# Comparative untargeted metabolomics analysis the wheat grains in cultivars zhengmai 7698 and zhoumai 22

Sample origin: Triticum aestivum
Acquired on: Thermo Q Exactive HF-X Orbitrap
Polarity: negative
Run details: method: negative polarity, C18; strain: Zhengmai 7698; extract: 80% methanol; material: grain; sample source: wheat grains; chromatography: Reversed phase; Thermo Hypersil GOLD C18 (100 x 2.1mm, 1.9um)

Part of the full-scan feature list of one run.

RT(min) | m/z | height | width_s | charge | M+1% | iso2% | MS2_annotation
9.67 | 375.2752 | 9.5e6 | 4 | 1 | 29 | - |
9.68 | 112.9845 | 4.5e7 | 4 | - | - | - |
9.72 | 1053.5984 | 1.1e7 | 20 | - | - | - |
9.73 | 571.2891 | 7.0e7 | 6 | 1 | 27 | 6 |
9.78 | 112.9844 | 5.1e7 | 6 | - | - | - |
9.82 | 112.9846 | 4.8e7 | 3 | - | - | - |
9.83 | 415.2256 | 4.8e7 | 6 | 1 | 22 | 3 |
9.84 | 253.2172 | 7.4e7 | 5 | 1 | 18 | 2 |
9.84 | 566.3465 | 6.5e7 | 7 | 1 | 31 | 6 |
9.84 | 506.3251 | 3.4e7 | 6 | 1 | 28 | 6 |
9.84 | 392.3171 | 2.4e7 | 4 | 1 | 28 | 4 |
9.84 | 255.2328 | 2.0e7 | 7 | 1 | 17 | - |
9.84 | 770.6155 | 1.7e7 | 14 | 1 | 51 | 17 |
9.84 | 311.2592 | 1.6e7 | 5 | 1 | 19 | - |
9.84 | 441.3010 | 1.1e7 | 4 | 1 | 32 | - |
9.84 | 337.3113 | 1.0e7 | 5 | 1 | 23 | - |
9.84 | 426.3013 | 8.9e6 | 4 | 1 | 28 | - |
9.85 | 483.2729 | 4.1e8 | 5 | 1 | 25 | - |
9.85 | 375.2752 | 1.5e8 | 5 | 1 | 22 | 3 |
9.85 | 409.2361 | 2.0e7 | 5 | 1 | 21 | 3 |
9.85 | 343.2853 | 1.8e7 | 5 | 1 | 24 | - |
9.85 | 745.5033 | 1.5e7 | 9 | 1 | 41 | 17 |
9.85 | 313.2749 | 1.2e7 | 5 | 1 | 22 | - |
9.85 | 551.2605 | 1.1e7 | 8 | 1 | 28 | - |
9.85 | 365.2463 | 1.1e7 | 6 | 1 | 23 | 31 |
9.85 | 473.3276 | 9.0e6 | 5 | 1 | 32 | - |
9.86 | 478.2940 | 4.0e7 | 5 | 1 | 25 | - |
9.86 | 1000.7379 | 1.1e7 | 12 | 1 | 70 | 25 |
9.86 | 509.2885 | 9.8e6 | 5 | 1 | 26 | - |
9.87 | 381.2317 | 1.8e7 | 5 | 1 | 20 | 4 |
9.87 | 828.5752 | 1.8e7 | 9 | - | - | - |
9.88 | 455.3168 | 1.6e7 | 5 | 1 | 32 | 4 |
9.90 | 285.2435 | 1.9e7 | 5 | 1 | 17 | - |
9.92 | 165.0400 | 9.4e6 | 8 | - | - | - |
9.93 | 110.9746 | 7.8e7 | 11 | 1 | 1 | 5 |
9.93 | 724.8731 | 1.3e7 | 20 | 1 | 14 | - |
9.94 | 384.9354 | 5.1e7 | 22 | 1 | 7 | 3 |
9.94 | 241.2171 | 5.1e7 | 4 | 1 | 15 | - |
9.94 | 452.9229 | 4.4e7 | 22 | 1 | 8 | 4 |
9.94 | 520.9102 | 4.0e7 | 21 | 1 | 10 | 3 |
9.94 | 588.8979 | 3.4e7 | 22 | 1 | 12 | 5 |
9.94 | 656.8855 | 2.1e7 | 20 | 1 | 13 | 5 |
9.97 | 485.2827 | 2.3e8 | 6 | 1 | 33 | 6 |
9.98 | 619.1703 | 1.4e7 | 9 | 1 | 25 | 8 |
9.98 | 687.1579 | 1.1e7 | 9 | 1 | 24 | - |
9.99 | 551.1828 | 2.4e7 | 8 | 1 | 25 | 5 |
9.99 | 799.5586 | 1.3e7 | 14 | - | - | - |
10.01 | 279.2329 | 1.2e9 | 5 | 1 | 20 | 2 |
10.01 | 325.2383 | 1.7e7 | 5 | 1 | 20 | - |
10.02 | 347.2203 | 2.1e8 | 6 | 1 | 22 | 2 |
10.02 | 415.2078 | 5.3e7 | 6 | 1 | 21 | 3 |
10.02 | 581.4553 | 5.2e7 | 5 | 1 | 37 | 9 |
10.02 | 483.1952 | 3.3e7 | 7 | 1 | 25 | - |
10.02 | 649.4430 | 2.9e7 | 5 | 1 | 39 | 10 |
10.02 | 717.4305 | 2.1e7 | 5 | 1 | 40 | 10 |
10.02 | 785.4179 | 1.3e7 | 6 | 1 | 44 | - |
10.03 | 441.3010 | 2.6e7 | 5 | 1 | 30 | - |
10.03 | 581.5264 | 2.3e7 | 15 | 1 | 39 | 9 |
10.11 | 597.3050 | 1.5e7 | 6 | 1 | 29 | 7 | LPI 18:1, C27H51O12P [M-H]-
10.14 | 782.4961 | 8.5e6 | 18 | 1 | 47 | - |
10.15 | 714.5087 | 7.4e7 | 32 | 1 | 44 | - | PE 34:2, C39H74NO8P [M-H]-
10.24 | 509.2886 | 2.3e7 | 7 | 1 | 27 | 5 |
10.25 | 621.4377 | 1.9e7 | 10 | 1 | 39 | 10 |
10.26 | 112.9844 | 5.8e7 | 27 | - | - | - |
10.28 | 489.2778 | 1.7e7 | 6 | 1 | 32 | 6 |
10.28 | 283.1105 | 1.2e7 | 6 | 1 | 17 | - |
10.28 | 520.9104 | 3.3e7 | 17 | 1 | 10 | - |
10.28 | 588.8981 | 2.9e7 | 17 | - | - | - |
10.29 | 656.8857 | 1.7e7 | 17 | - | - | - |
10.29 | 724.8733 | 1.1e7 | 15 | - | - | - |
10.32 | 738.5088 | 7.0e7 | 15 | 1 | 46 | - |
10.32 | 499.3643 | 1.2e7 | 5 | 1 | 32 | 6 |
10.33 | 299.2592 | 1.1e7 | 5 | 1 | 21 | - |
10.37 | 527.1826 | 2.1e7 | 8 | 1 | 22 | 4 |
10.37 | 419.3531 | 1.1e7 | 5 | 1 | 30 | 4 |
10.37 | 737.4180 | 1.1e7 | 6 | 1 | 42 | 12 |
10.38 | 391.2081 | 3.3e7 | 6 | 1 | 21 | 3 |
10.38 | 459.1955 | 2.8e7 | 6 | 1 | 22 | 4 |
10.38 | 601.4430 | 1.7e7 | 5 | 1 | 39 | 7 |
10.38 | 669.4297 | 1.5e7 | 5 | 1 | 36 | 9 |
10.39 | 255.2328 | 2.6e8 | 5 | 1 | 17 | 1 |
10.39 | 323.2203 | 1.5e8 | 6 | 1 | 19 | 2 |
10.39 | 533.4552 | 3.6e7 | 5 | 1 | 34 | 7 |
10.40 | 431.3894 | 6.6e7 | 9 | 1 | 32 | 6 |
10.40 | 112.9846 | 5.5e7 | 3 | - | - | - |
10.41 | 595.1700 | 1.1e7 | 9 | 1 | 24 | 5 |
10.41 | 716.5171 | 9.0e6 | 36 | 1 | 28 | 8 |
10.43 | 345.2798 | 9.2e6 | 5 | 1 | 28 | 4 |
10.43 | 663.1575 | 8.7e6 | 9 | 1 | 23 | - |
10.45 | 391.2255 | 3.8e7 | 7 | 1 | 21 | 3 |
10.48 | 833.5196 | 1.1e8 | 15 | 1 | 48 | 14 |
10.48 | 740.5223 | 1.8e7 | 22 | 1 | 43 | 19 |
10.48 | 859.5349 | 1.5e7 | 22 | 1 | 52 | 15 | PI 36:3, C45H81O13P [M-H]-
10.48 | 355.3219 | 1.2e7 | 5 | 1 | 24 | - |
10.48 | 901.5068 | 1.1e7 | 15 | 1 | 48 | - | C44H79NaO15P-
10.48 | 712.4929 | 9.8e6 | 27 | - | - | - |
10.53 | 473.2827 | 1.1e8 | 6 | 1 | 31 | 5 |
10.53 | 165.0400 | 1.4e7 | 7 | 1 | 4 | 6 |
10.54 | 149.0086 | 8.8e6 | 6 | - | - | - |
10.56 | 568.3622 | 9.0e6 | 7 | 1 | 31 | 7 |
10.59 | 112.9845 | 5.5e7 | 4 | - | - | - |
10.60 | 281.2486 | 1.7e8 | 8 | 1 | 20 | 2 |
10.60 | 349.2360 | 6.9e7 | 5 | 1 | 20 | 3 |
10.60 | 417.2236 | 1.9e7 | 5 | 1 | 22 | 3 |
10.60 | 485.2110 | 1.8e7 | 5 | 1 | 25 | 4 |
10.60 | 621.1861 | 1.1e7 | 6 | 1 | 26 | 5 |
10.61 | 553.1986 | 1.7e7 | 6 | 1 | 23 | 4 |
10.63 | 112.9844 | 5.6e7 | 2 | - | - | - |
10.63 | 824.5458 | 1.5e7 | 16 | 1 | 52 | - |
10.68 | 415.3219 | 1.7e7 | 5 | 1 | 30 | 4 |
10.70 | 403.3066 | 6.7e7 | 5 | 1 | 24 | 4 |
10.70 | 269.2487 | 1.0e7 | 4 | 1 | 19 | - |
10.70 | 716.5689 | 9.6e6 | 9 | 1 | 44 | - |
10.72 | 112.9844 | 5.8e7 | 6 | - | - | - |
10.83 | 831.5039 | 1.5e7 | 12 | 1 | 52 | - |
10.83 | 901.5067 | 1.0e7 | 9 | 1 | 51 | 16 |
10.91 | 180.9723 | 2.5e7 | 131 | - | - | - |
10.92 | 738.5089 | 3.3e8 | 9 | 1 | 45 | 12 |
10.92 | 316.9478 | 7.8e7 | 60 | 1 | 6 | 3 |
10.92 | 112.9844 | 6.6e7 | 5 | 1 | 3 | 1 |
10.92 | 1000.7379 | 2.4e7 | 6 | 1 | 65 | 21 |
10.92 | 116.9273 | 1.9e7 | 39 | - | - | - |
10.92 | 130.9431 | 1.9e7 | 24 | - | - | - |
10.93 | 403.3582 | 4.7e8 | 6 | 1 | 30 | 4 |
10.93 | 248.9603 | 6.3e7 | 108 | 1 | 5 | 2 |
10.93 | 449.3638 | 5.7e7 | 6 | 1 | 32 | 6 |
10.93 | 384.9355 | 5.4e7 | 57 | - | - | - |
10.93 | 588.8980 | 4.1e7 | 44 | 1 | 11 | 5 |
10.93 | 656.8856 | 2.5e7 | 40 | - | - | - |
10.93 | 807.7244 | 1.0e7 | 5 | 1 | 64 | 20 |
10.94 | 459.4209 | 2.4e7 | 6 | 1 | 35 | 6 |
10.95 | 452.9229 | 4.7e7 | 56 | 1 | 9 | - |
10.95 | 520.9103 | 4.4e7 | 44 | 1 | 11 | - |
10.95 | 115.9195 | 3.1e7 | 38 | - | - | - |
10.95 | 724.8733 | 1.9e7 | 39 | - | - | - |
10.95 | 792.8607 | 1.2e7 | 37 | 1 | 15 | - |
10.99 | 806.4962 | 1.7e7 | 19 | 1 | 45 | 14 |
11.02 | 425.3063 | 1.0e7 | 6 | 1 | 30 | 6 | C28H41O3-
11.06 | 961.6111 | 2.4e7 | 7 | 1 | 58 | 19 |
11.06 | 347.2955 | 1.9e7 | 5 | 1 | 26 | 3 |
11.07 | 915.6058 | 1.2e7 | 7 | 1 | 57 | 18 |
11.10 | 112.9844 | 5.4e7 | 2 | - | - | - |
11.10 | 712.5377 | 3.4e7 | 7 | 1 | 44 | 12 |
11.10 | 758.5430 | 1.2e7 | 7 | 1 | 45 | 14 |
11.11 | 223.0280 | 1.5e7 | 9 | - | - | - |
11.15 | 695.4664 | 1.0e7 | 14 | 1 | 44 | 11 |
11.15 | 745.5032 | 9.2e6 | 17 | 1 | 45 | 12 |
11.17 | 327.2905 | 2.2e7 | 5 | 1 | 23 | 3 |
11.18 | 383.3531 | 1.8e7 | 6 | 1 | 28 | 4 |
11.18 | 983.5952 | 8.7e6 | 6 | 1 | 58 | 21 |
11.20 | 112.9844 | 5.3e7 | 7 | - | - | - |
11.21 | 823.5586 | 5.8e7 | 9 | - | - | - |
11.22 | 373.3112 | 2.7e7 | 5 | 1 | 28 | 4 |
11.23 | 279.2329 | 1.6e7 | 11 | 1 | 19 | 2 |
11.24 | 824.5619 | 2.9e7 | 9 | 1 | 30 | - |
11.25 | 283.2642 | 5.2e7 | 5 | 1 | 20 | 2 |
11.25 | 351.2517 | 2.6e7 | 5 | 1 | 21 | 3 |
11.28 | 417.3375 | 9.9e6 | 5 | 1 | 29 | - |
11.34 | 695.5105 | 1.0e7 | 5 | 1 | 48 | 9 |
11.36 | 362.9410 | 8.7e6 | 15 | 1 | 18 | 13 |
11.37 | 802.5614 | 5.0e7 | 18 | 1 | 48 | - |
11.37 | 609.5580 | 1.6e7 | 9 | 1 | 38 | 8 |
11.38 | 742.5394 | 1.2e7 | 18 | 1 | 45 | - |
11.41 | 158.9777 | 1.7e7 | 26 | - | - | - |
11.43 | 582.8811 | 9.3e6 | 11 | - | - | - |
11.46 | 987.6270 | 1.0e7 | 8 | 1 | 63 | 22 |
11.46 | 578.5158 | 9.2e6 | 7 | 1 | 35 | 8 |
11.47 | 446.9060 | 1.6e7 | 13 | 1 | 10 | 3 |
11.47 | 514.8933 | 1.3e7 | 12 | 1 | 10 | 5 |
11.51 | 378.9185 | 3.2e7 | 16 | 1 | 8 | 3 |
11.51 | 576.8642 | 1.6e7 | 16 | 1 | 11 | - |
11.51 | 644.8518 | 9.3e6 | 13 | 1 | 13 | - |
11.56 | 115.9196 | 2.3e7 | 25 | - | - | - |
11.57 | 857.5192 | 1.5e7 | 30 | 1 | 52 | - | PI 36:4, C45H79O13P [M-H]-
11.57 | 116.9274 | 1.5e7 | 25 | - | - | - |
11.57 | 706.8224 | 9.8e6 | 19 | 1 | 15 | - |
11.59 | 130.9431 | 1.1e7 | 29 | - | - | - |
11.65 | 638.8348 | 2.0e7 | 19 | 1 | 14 | - |
11.66 | 714.5533 | 7.1e7 | 9 | 1 | 44 | 12 | C40H77NO9 [M-H]-
11.66 | 760.5588 | 2.9e7 | 9 | 1 | 50 | 13 |
11.66 | 750.5300 | 8.5e6 | 8 | 1 | 46 | 39 |
11.71 | 115.9195 | 1.9e7 | 7 | - | - | - |
11.72 | 160.9760 | 6.6e7 | 24 | - | - | - |
11.72 | 434.8720 | 6.2e7 | 16 | - | - | - |
11.72 | 502.8597 | 4.6e7 | 17 | 1 | 10 | - |
11.72 | 570.8470 | 3.7e7 | 18 | 1 | 12 | - |
11.72 | 632.8178 | 2.2e7 | 15 | - | - | - |
11.72 | 700.8053 | 1.7e7 | 16 | 1 | 14 | - |
11.72 | 768.7929 | 9.5e6 | 16 | - | - | - |
11.74 | 146.9966 | 2.2e7 | 24 | - | - | - |
11.75 | 564.8301 | 1.6e7 | 13 | 1 | 12 | - |
11.76 | 745.5035 | 1.1e7 | 15 | 1 | 45 | 14 |
11.79 | 804.5761 | 1.2e7 | 12 | 1 | 48 | 15 |
11.85 | 110.9746 | 1.3e8 | 6 | 1 | 1 | 5 |
11.85 | 294.8853 | 2.7e7 | 8 | 1 | 5 | 32 |
11.85 | 240.9336 | 2.1e7 | 6 | 1 | 4 | 7 |
11.85 | 370.8918 | 1.2e7 | 5 | 1 | 6 | - |
11.86 | 164.9265 | 4.8e7 | 6 | 1 | 2 | 35 |
11.86 | 160.8413 | 3.0e7 | 4 | - | - | - |
11.86 | 162.8383 | 2.9e7 | 4 | 1 | 2 | 33 |
11.86 | 191.9457 | 9.3e6 | 6 | - | - | - |
11.93 | 112.9845 | 2.0e7 | 10 | - | - | - |
